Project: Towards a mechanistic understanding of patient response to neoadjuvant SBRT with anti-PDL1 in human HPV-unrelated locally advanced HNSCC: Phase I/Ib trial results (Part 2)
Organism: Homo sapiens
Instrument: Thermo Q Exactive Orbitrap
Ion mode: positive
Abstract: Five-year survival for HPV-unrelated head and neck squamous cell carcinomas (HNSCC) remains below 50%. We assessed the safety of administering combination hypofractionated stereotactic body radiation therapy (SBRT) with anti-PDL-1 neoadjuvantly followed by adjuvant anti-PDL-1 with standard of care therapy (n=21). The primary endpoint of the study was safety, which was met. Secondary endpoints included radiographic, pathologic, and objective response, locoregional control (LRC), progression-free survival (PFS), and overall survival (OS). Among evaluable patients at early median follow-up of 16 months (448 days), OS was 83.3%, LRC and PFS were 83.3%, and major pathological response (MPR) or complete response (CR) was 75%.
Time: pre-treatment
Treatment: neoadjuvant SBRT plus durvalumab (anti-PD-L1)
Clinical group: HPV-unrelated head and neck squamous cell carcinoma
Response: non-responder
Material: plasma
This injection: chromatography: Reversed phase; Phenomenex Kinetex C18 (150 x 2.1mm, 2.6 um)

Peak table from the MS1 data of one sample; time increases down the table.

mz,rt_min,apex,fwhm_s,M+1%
104.107,3.31,3.0e4,2,-
96.922,3.31,8.0e3,15,-
138.906,3.31,7.8e3,14,-
116.107,3.31,6.3e3,9,-
107.967,3.31,6.0e3,13,-
163.001,3.31,4.8e3,9,-
203.933,3.31,4.7e3,15,-
148.993,3.31,4.6e3,16,-
429.372,3.31,4.5e3,6,-
112.896,3.31,4.4e3,6,-
162.907,3.31,4.1e3,11,-
102.068,3.31,3.8e3,15,-
198.862,3.31,2.6e3,13,-
175.954,3.31,1.8e3,6,-
312.326,3.31,1.5e3,4,-
91.504,3.31,1.4e3,5,-
140.904,3.32,6.1e3,8,-
196.865,3.32,2.5e3,12,-
89.506,3.32,2.1e3,6,-
155.118,3.33,3.1e3,28,-
112.021,3.33,2.5e3,5,-
762.503,3.33,2.2e3,10,-
240.232,3.33,2.1e3,12,-
751.572,3.33,1.6e3,4,-
776.558,3.33,1.3e3,3,-
81.045,3.34,1.3e5,5,4
140.082,3.34,1.1e5,2,8
99.055,3.34,4.7e4,3,-
100.063,3.34,3.9e4,3,-
179.093,3.34,3.5e4,2,10
163.098,3.34,3.2e4,6,8
85.040,3.34,2.5e4,4,-
98.071,3.34,2.2e4,2,-
138.066,3.34,1.8e4,7,-
125.071,3.34,1.4e4,48,-
72.068,3.34,1.1e4,5,-
182.985,3.34,9.4e3,33,-
108.056,3.34,9.2e3,7,-
120.056,3.34,9.1e3,2,-
110.071,3.34,9.0e3,5,-
68.050,3.34,8.5e3,3,-
96.056,3.34,8.1e3,6,-
100.039,3.34,8.0e3,3,-
218.103,3.34,6.5e3,7,-
160.074,3.34,6.2e3,6,-
96.068,3.34,6.0e3,4,-
121.063,3.34,5.9e3,6,-
135.079,3.34,5.8e3,6,-
154.097,3.34,5.7e3,6,-
213.983,3.34,5.6e3,15,-
107.060,3.34,5.4e3,5,-
866.539,3.34,4.7e3,14,-
98.047,3.34,4.6e3,4,-
87.055,3.34,4.0e3,6,-
139.074,3.34,3.7e3,4,-
153.090,3.34,3.6e3,4,-
236.998,3.34,3.5e3,10,-
118.050,3.34,3.4e3,2,-
94.052,3.34,3.4e3,5,-
510.436,3.34,3.3e3,2,-
197.103,3.34,2.9e3,13,-
131.082,3.34,2.6e3,6,-
228.232,3.34,2.6e3,29,-
767.067,3.34,2.5e3,3,-
231.251,3.34,2.3e3,26,-
538.482,3.34,1.7e3,3,-
169.133,3.34,1.3e3,5,-
113.071,3.35,9.4e4,5,-
136.087,3.35,2.1e4,6,-
71.060,3.35,1.5e4,5,-
766.536,3.35,3.3e3,8,-
216.923,3.35,3.1e3,9,-
723.540,3.35,3.0e3,8,-
790.535,3.35,2.4e3,7,-
773.588,3.35,1.9e3,5,-
750.541,3.35,1.8e3,8,-
771.571,3.35,1.7e3,5,-
443.334,3.35,1.7e3,6,-
195.157,3.35,1.7e3,7,-
430.376,3.35,1.6e3,5,-
512.385,3.35,9.7e3,4,-
471.365,3.35,4.1e3,2,-
466.410,3.35,3.1e3,2,-
174.953,3.35,2.2e3,12,-
748.527,3.35,2.1e3,9,-
783.515,3.35,2.1e3,9,-
148.987,3.35,1.9e3,14,-
468.419,3.35,1.9e3,9,-
336.326,3.35,1.8e3,2,-
116.082,3.35,1.8e3,3,-
144.138,3.35,1.3e3,8,-
103.955,3.36,1.3e5,15,-
80.948,3.36,1.1e5,5,-
82.945,3.36,3.9e4,15,-
366.373,3.36,1.6e4,4,32
175.098,3.36,5.5e3,6,-
490.313,3.36,3.6e3,4,-
150.103,3.36,3.4e3,8,-
422.384,3.36,2.9e3,2,-
106.001,3.36,2.6e3,8,-
